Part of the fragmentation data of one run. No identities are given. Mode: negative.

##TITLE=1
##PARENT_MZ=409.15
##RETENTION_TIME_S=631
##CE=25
365.08 ... 100
391.02 ... 50
END

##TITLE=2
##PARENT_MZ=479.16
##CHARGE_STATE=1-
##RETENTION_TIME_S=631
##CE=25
435.03 ... 100
END

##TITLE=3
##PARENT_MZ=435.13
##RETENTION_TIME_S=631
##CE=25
391.03 ... 100
END

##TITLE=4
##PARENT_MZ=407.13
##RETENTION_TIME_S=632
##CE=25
363.13 ... 100
END

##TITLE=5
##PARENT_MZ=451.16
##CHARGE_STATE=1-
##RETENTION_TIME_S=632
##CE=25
407.09 ... 100
END

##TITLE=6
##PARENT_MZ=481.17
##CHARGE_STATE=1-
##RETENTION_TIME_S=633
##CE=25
437.07 ... 100
463.14 ... 64
END

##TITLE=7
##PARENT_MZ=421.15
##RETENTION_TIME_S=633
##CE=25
377.07 ... 100
END

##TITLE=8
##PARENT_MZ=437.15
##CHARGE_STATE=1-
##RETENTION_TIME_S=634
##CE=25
393.08 ... 100
END

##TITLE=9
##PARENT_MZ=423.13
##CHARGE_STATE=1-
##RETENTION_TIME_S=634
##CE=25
381.09 ... 100
407.00 ... 65
END

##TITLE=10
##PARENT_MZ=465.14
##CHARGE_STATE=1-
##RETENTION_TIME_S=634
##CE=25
423.11 ... 100
449.05 ... 74
END

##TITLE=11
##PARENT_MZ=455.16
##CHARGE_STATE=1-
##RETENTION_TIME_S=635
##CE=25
411.01 ... 100
END

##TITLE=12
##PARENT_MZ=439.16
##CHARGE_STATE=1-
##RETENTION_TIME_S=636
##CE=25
395.09 ... 100
421.09 ... 71
END

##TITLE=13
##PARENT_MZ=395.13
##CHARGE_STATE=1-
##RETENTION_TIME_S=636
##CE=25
351.06 ... 100
377.11 ... 54
END

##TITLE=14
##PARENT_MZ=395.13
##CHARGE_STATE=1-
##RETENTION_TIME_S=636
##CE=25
353.09 ... 100
379.07 ... 54
END

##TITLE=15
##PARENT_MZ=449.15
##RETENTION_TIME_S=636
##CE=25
405.13 ... 100
END

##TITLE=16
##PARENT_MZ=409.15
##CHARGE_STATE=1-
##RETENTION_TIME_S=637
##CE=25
367.11 ... 100
393.06 ... 65
END

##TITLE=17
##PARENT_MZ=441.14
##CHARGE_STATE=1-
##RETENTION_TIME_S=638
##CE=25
397.01 ... 100
423.10 ... 86
END

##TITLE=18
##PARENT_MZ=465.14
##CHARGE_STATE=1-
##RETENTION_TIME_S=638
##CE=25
421.11 ... 100
END

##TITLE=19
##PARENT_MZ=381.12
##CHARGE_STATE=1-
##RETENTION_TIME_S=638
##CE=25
337.05 ... 100
END

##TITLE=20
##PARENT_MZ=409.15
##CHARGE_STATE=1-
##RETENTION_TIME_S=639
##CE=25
365.09 ... 100
390.97 ... 54
END

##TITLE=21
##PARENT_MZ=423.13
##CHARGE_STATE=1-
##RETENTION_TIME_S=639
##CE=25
379.10 ... 100
405.05 ... 46
END

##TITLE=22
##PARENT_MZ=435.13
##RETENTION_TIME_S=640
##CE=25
391.08 ... 100
END

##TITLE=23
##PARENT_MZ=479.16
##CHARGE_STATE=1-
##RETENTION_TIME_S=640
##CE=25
435.08 ... 100
END

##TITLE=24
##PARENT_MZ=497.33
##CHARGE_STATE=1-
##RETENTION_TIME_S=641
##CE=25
451.29 ... 100
453.07 ... 13
END

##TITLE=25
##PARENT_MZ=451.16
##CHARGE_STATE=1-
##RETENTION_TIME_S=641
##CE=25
407.06 ... 100
433.07 ... 52
END

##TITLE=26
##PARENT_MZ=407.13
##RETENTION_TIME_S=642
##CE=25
363.10 ... 100
END

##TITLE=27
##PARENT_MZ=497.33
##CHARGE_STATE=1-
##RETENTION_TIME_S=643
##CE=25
452.31 ... 100
451.29 ... 16
END

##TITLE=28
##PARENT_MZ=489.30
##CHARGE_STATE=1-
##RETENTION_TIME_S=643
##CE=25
445.07 ... 100
END

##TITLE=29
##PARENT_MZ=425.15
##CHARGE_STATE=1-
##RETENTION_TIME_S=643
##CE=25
381.09 ... 100
407.04 ... 59
END

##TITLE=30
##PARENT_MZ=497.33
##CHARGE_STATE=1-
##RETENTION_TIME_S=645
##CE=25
453.26 ... 100
END

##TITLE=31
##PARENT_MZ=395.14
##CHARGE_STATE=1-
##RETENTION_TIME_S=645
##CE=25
351.06 ... 100
END

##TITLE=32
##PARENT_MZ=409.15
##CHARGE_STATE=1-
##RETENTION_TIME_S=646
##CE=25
367.09 ... 100
392.98 ... 69
END

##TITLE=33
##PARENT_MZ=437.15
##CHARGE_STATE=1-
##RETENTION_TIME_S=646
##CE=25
393.06 ... 100
END

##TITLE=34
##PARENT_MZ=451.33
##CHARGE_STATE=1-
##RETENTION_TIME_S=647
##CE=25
225.05 ... 100
END

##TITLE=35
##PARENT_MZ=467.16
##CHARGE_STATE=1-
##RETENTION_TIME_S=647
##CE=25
423.07 ... 100
END

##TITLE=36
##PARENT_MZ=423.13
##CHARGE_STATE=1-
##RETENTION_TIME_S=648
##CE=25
379.11 ... 100
405.06 ... 48
END

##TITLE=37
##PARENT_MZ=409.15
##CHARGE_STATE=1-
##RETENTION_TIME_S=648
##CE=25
365.06 ... 100
391.10 ... 48
END

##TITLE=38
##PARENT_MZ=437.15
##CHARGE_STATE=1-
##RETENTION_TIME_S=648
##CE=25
395.11 ... 100
421.03 ... 68
END

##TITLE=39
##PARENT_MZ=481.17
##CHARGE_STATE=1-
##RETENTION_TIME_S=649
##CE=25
437.08 ... 100
463.12 ... 71
END

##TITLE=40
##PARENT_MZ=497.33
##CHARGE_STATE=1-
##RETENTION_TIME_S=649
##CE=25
451.27 ... 100
453.14 ... 6
END

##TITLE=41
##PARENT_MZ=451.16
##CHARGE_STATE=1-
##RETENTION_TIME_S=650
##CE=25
407.10 ... 100
433.09 ... 77
END

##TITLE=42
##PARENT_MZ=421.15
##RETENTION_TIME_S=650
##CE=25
377.00 ... 100
END

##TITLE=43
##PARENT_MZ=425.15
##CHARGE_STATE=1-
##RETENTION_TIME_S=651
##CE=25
381.09 ... 100
407.05 ... 88
END

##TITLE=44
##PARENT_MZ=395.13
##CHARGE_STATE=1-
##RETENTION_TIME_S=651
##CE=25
353.09 ... 100
378.99 ... 62
END

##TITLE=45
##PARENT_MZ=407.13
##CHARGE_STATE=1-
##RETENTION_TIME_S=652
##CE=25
363.08 ... 100
END

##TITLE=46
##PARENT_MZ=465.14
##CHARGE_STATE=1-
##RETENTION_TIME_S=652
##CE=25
421.11 ... 100
END

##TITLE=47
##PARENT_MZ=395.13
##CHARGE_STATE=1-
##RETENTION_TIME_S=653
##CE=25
351.12 ... 100
377.10 ... 44
END

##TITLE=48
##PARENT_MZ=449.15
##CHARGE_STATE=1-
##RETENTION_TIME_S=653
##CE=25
405.04 ... 100
END

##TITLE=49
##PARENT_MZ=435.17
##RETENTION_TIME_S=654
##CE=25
391.11 ... 100
END

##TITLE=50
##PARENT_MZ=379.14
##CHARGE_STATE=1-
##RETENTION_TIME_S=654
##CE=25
335.06 ... 100
END

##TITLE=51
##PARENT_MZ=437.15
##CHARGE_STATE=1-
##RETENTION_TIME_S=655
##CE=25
393.06 ... 100
END

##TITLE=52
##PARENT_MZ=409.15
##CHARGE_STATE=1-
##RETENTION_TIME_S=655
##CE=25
367.09 ... 100
393.02 ... 65
END

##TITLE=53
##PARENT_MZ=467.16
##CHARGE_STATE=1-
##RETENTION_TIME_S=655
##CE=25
423.05 ... 100
449.10 ... 76
END

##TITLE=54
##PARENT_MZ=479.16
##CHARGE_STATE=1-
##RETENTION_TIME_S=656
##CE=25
435.08 ... 100
END

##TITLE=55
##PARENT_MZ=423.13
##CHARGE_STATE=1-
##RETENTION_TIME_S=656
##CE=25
379.13 ... 100
END

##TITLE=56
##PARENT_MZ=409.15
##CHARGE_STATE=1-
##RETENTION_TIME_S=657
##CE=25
365.12 ... 100
END

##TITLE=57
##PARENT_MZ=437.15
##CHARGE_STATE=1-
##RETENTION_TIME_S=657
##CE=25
395.14 ... 100
421.08 ... 68
END

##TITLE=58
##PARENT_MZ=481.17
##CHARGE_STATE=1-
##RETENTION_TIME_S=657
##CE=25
437.14 ... 100
END

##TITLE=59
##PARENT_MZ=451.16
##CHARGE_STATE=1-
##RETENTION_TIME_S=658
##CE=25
407.04 ... 100
433.09 ... 54
END

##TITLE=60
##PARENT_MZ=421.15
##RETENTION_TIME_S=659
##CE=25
377.10 ... 100
END

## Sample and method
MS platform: LTQ FT Ultra
